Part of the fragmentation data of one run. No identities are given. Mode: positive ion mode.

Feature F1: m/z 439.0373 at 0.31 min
abundant (30-100%): 365.1054 / 203.0507
less abundant (10-30%): 200.9727 / 231.0832 / 96.9207 / 185.0403 / 381.0745 / 154.9680 / 98.9183
low abundance (0-10%): 366.1094 / 261.0575 / 158.9638 / 258.9330 / 80.9469 / 258.9739 / 204.0543 / 260.9319 / 243.0440 / 233.0634 / 261.0098 / 198.9586

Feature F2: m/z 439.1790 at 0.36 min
abundant (30-100%): 231.0827
less abundant (10-30%): 365.1049 / 203.0518 / 261.0573 / 232.0862 / 185.0394
low abundance (0-10%): 96.9202 / 233.0624 / 154.9689 / 261.0229 / 366.1141 / 118.0847 / 136.0596

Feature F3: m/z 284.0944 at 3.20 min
abundant (30-100%): 140.0692 / 168.0670
less abundant (10-30%): 224.0911
low abundance (0-10%): 122.0604 / 143.0470 / 201.0561 / 115.0557 / 138.0529 / 85.0263 / 110.0594 / 141.0738 / 135.0425 / 171.0432 / 169.0692

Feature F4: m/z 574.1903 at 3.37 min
abundant (30-100%): 574.1891 / 412.1377
less abundant (10-30%): 413.1378
low abundance (0-10%): 205.0499 / 411.1334 / 206.0496 / 394.1177 / 414.1453 / 177.0531

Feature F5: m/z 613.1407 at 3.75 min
abundant (30-100%): 181.0486
less abundant (10-30%): 287.0548 / 182.0530
low abundance (0-10%): 288.0564 / 303.0517

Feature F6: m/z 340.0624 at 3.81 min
abundant (30-100%): 317.0647
less abundant (10-30%): 302.0415 / 318.0695 / 219.0182 / 237.0244
low abundance (0-10%): 98.9742 / 177.0059 / 201.0081 / 158.9956 / 128.9830 / 303.0474 / 203.0225 / 189.0057 / 124.9909 / 274.0469 / 143.0009 / 134.9962 / 146.9962 / 285.0376 / 116.9851 / 153.0121 / 319.0692 / 178.0104 / 185.0094 / 257.0432 / 220.0163 / 165.0084 / 243.0150

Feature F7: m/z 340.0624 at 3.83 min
abundant (30-100%): 317.0655
less abundant (10-30%): 302.0411 / 318.0683 / 98.9740 / 219.0206 / 313.0735 / 237.0235 / 146.9938
low abundance (0-10%): 285.0376 / 284.0733 / 128.9833 / 203.0228 / 274.0432 / 153.0180 / 177.0072 / 140.9819 / 295.0620

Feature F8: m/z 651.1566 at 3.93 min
abundant (30-100%): 177.0546 / 313.0702
less abundant (10-30%): 519.1130 / 651.1550 / 337.0706 / 145.0292
low abundance (0-10%): 339.1064 / 501.1049 / 314.0728 / 520.1121 / 295.0590 / 321.0975 / 137.0574 / 439.0992 / 445.1124 / 283.0590 / 178.0556 / 397.0961 / 475.1219 / 313.0229 / 457.1127 / 483.0925 / 502.1039 / 343.0787 / 207.0675 / 607.1664 / 415.0944 / 296.0531

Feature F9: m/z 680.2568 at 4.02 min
abundant (30-100%): 177.0545
less abundant (10-30%): 374.1594 / 207.0645 / 178.0576
low abundance (0-10%): 677.2101 / 145.0294 / 179.0585 / 375.1638 / 678.2043 / 622.0254 / 325.1408

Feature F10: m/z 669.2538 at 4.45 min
abundant (30-100%): 622.0248 / 177.0546
less abundant (10-30%): 291.0852 / 97.0274 / 623.0302 / 167.0346
low abundance (0-10%): 245.0806 / 189.0904 / 178.0587 / 145.0251 / 219.1007 / 292.0889 / 246.0807 / 621.9430 / 540.0062 / 309.1000

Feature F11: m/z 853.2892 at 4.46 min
abundant (30-100%): 853.2904
less abundant (10-30%): 493.1288
low abundance (0-10%): 177.0529 / 494.1324 / 219.1008 / 851.2703 / 291.0891 / 167.0341 / 617.1884 / 178.0544 / 220.1031 / 292.0936 / 245.0883

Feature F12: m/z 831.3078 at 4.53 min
abundant (30-100%): 177.0541
less abundant (10-30%): 219.1011 / 178.0571
low abundance (0-10%): 291.0867 / 167.0336 / 309.0976 / 273.0743 / 220.1064 / 97.0271 / 245.0806 / 145.0263 / 292.0924 / 189.0552

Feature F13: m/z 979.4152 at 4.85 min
abundant (30-100%): 361.0380 / 979.4174
less abundant (10-30%): 977.3997 / 641.3627 / 362.0404
low abundance (0-10%): 203.0149 / 439.3216 / 422.3154 / 642.3696 / 359.0233 / 440.3263 / 421.3120 / 363.0475 / 441.3278 / 859.4050 / 175.1496 / 263.0414 / 393.3133 / 379.0478 / 245.0293 / 199.0185 / 817.4014 / 142.0211

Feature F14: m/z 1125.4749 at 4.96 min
abundant (30-100%): 523.0897 / 1125.4744
less abundant (10-30%): 423.3257 / 524.0939 / 424.3279
low abundance (0-10%): 203.0157 / 361.0738 / 343.0600 / 625.3712 / 263.0374 / 525.0944 / 425.3367 / 159.0272 / 141.0169 / 403.0847 / 281.0480 / 205.1952 / 963.4495 / 339.0584 / 557.0628 / 541.1003 / 219.1359 / 626.3705 / 191.1767 / 177.0399 / 231.1365 / 964.4639 / 245.0288

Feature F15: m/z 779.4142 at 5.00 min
abundant (30-100%): 423.3242 / 191.1794 / 233.1528
less abundant (10-30%): 424.3301 / 141.0170 / 187.1488 / 189.1629 / 219.1377
low abundance (0-10%): 205.1950 / 423.2708 / 159.0274 / 425.3350 / 145.0458 / 203.1788 / 201.1631 / 234.1545 / 192.1830 / 173.1316 / 377.3210 / 378.3349 / 149.1307 / 397.3494 / 395.3266 / 161.1342 / 175.1490 / 207.1721 / 217.1945 / 147.1132

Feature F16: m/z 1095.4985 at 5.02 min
abundant (30-100%): 493.0792
less abundant (10-30%): 423.3262 / 424.3271 / 494.0828 / 625.3687
low abundance (0-10%): 203.0173 / 141.0159 / 191.1790 / 495.0898 / 425.3333 / 331.0642 / 373.0707 / 219.1363 / 231.1385 / 626.3799 / 361.0388 / 159.0272 / 145.0472 / 205.1954 / 163.0579 / 377.3203 / 339.0557 / 203.1769 / 378.3221 / 343.0632 / 511.0905 / 933.4470 / 975.4718

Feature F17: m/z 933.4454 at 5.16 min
abundant (30-100%): 933.4456 / 331.0640 / 625.3728
less abundant (10-30%): 205.0965 / 423.3242 / 302.1495 / 373.1871 / 424.3300 / 188.0708 / 560.2499 / 626.3765 / 285.1228 / 257.1260
low abundance (0-10%): 173.0419 / 120.0796 / 328.1641 / 191.1782 / 159.0918 / 276.1339 / 332.0662 / 356.1612 / 516.2633 / 219.1365 / 425.3373 / 561.2537 / 205.1946 / 206.1006 / 231.1375

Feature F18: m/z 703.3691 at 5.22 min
abundant (30-100%): 423.3247 / 191.1793 / 424.3269 / 233.1529 / 187.1494
less abundant (10-30%): 189.1638 / 219.1389 / 203.1783 / 205.1925 / 201.1631
low abundance (0-10%): 133.1029 / 377.3160 / 105.0685 / 147.1182 / 231.1370 / 173.1295 / 425.3366 / 192.1783 / 217.1964 / 175.1487 / 205.1571 / 177.1633 / 234.1513 / 135.1158 / 190.1699 / 201.1306 / 109.1004 / 215.1423

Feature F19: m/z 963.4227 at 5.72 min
abundant (30-100%): 523.0908 / 963.4234
less abundant (10-30%): 524.0960 / 361.0752
low abundance (0-10%): 343.0570 / 403.0770 / 203.0121 / 424.3262 / 423.3257 / 801.4066 / 525.1021 / 557.0567 / 802.4282 / 961.4047 / 451.1115 / 843.4119 / 141.0188 / 281.0495 / 425.3190

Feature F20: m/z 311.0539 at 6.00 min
abundant (30-100%): 311.0551
less abundant (10-30%): 296.0317 / 283.0607 / 268.0364
low abundance (0-10%): 309.0386 / 255.0654 / 266.0184 / 238.0249 / 297.0291 / 129.0327 / 267.0298 / 269.0391 / 239.0300 / 253.0479 / 210.0340 / 160.0140 / 214.0268

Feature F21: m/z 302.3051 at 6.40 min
abundant (30-100%): 302.3053
less abundant (10-30%): 284.2918

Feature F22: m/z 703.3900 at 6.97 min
abundant (30-100%): 703.3865
less abundant (10-30%): 561.4875
low abundance (0-10%): 562.4952 / 644.0051 / 563.4890 / 541.3369

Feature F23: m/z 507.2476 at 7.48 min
abundant (30-100%): 507.2440 / 337.2736 / 170.9790
less abundant (10-30%): 461.2056 / 338.2753
low abundance (0-10%): 124.9370 / 227.0084 / 127.0136 / 325.2128 / 245.0152 / 462.2070 / 201.0546 / 188.9888 / 263.2357 / 95.0839

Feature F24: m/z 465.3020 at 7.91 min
abundant (30-100%): 339.2891
less abundant (10-30%): 340.2917 / 337.2728 / 127.0152
low abundance (0-10%): 183.0411 / 98.9846 / 155.0112 / 201.0528 / 341.2930 / 265.2520 / 338.2776 / 135.1153 / 107.0858 / 149.1309 / 121.1007 / 137.1298

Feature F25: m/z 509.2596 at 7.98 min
abundant (30-100%): 509.2628 / 170.9794
less abundant (10-30%): 339.2911 / 463.2176 / 124.9370
low abundance (0-10%): 227.0053 / 327.2250 / 340.2875

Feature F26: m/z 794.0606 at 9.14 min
abundant (30-100%): 184.0723
less abundant (10-30%): 745.4764 / 621.4838 / 782.5686 / 146.9823
low abundance (0-10%): 783.5743 / 599.4991 / 746.4780 / 185.0727 / 622.4854 / 784.5787 / 600.5105 / 502.3268 / 538.5233

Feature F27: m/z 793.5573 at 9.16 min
abundant (30-100%): 184.0723
less abundant (10-30%): 782.5669 / 146.9810 / 745.4771 / 621.4869
low abundance (0-10%): 185.0751 / 599.5002 / 783.5669 / 746.4802 / 622.4872 / 784.5760 / 600.5070 / 623.4919 / 86.0956 / 502.3319 / 124.9997

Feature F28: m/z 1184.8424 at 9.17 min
abundant (30-100%): 184.0725 / 804.5500 / 782.5681 / 805.5557
less abundant (10-30%): 783.5715 / 745.4776 / 621.4856 / 806.5607
low abundance (0-10%): 146.9803 / 746.4854 / 784.5804 / 622.4959 / 185.0751 / 747.4847 / 86.0963 / 807.5652

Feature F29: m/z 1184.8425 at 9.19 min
abundant (30-100%): 184.0723 / 804.5511 / 782.5685 / 805.5563
less abundant (10-30%): 783.5732 / 745.4768 / 146.9807 / 621.4855
low abundance (0-10%): 806.5587 / 746.4799 / 622.4899 / 784.5802 / 185.0759 / 599.4999 / 747.4835 / 807.5612

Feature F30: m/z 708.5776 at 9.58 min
abundant (30-100%): 708.5781 / 446.3465
less abundant (10-30%): 447.3519 / 498.3752
low abundance (0-10%): 236.1519

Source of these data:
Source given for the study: food metagenome
MS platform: maXis
Material: Chard_raw
Study: Qemistree Food data set with inputs
Accession: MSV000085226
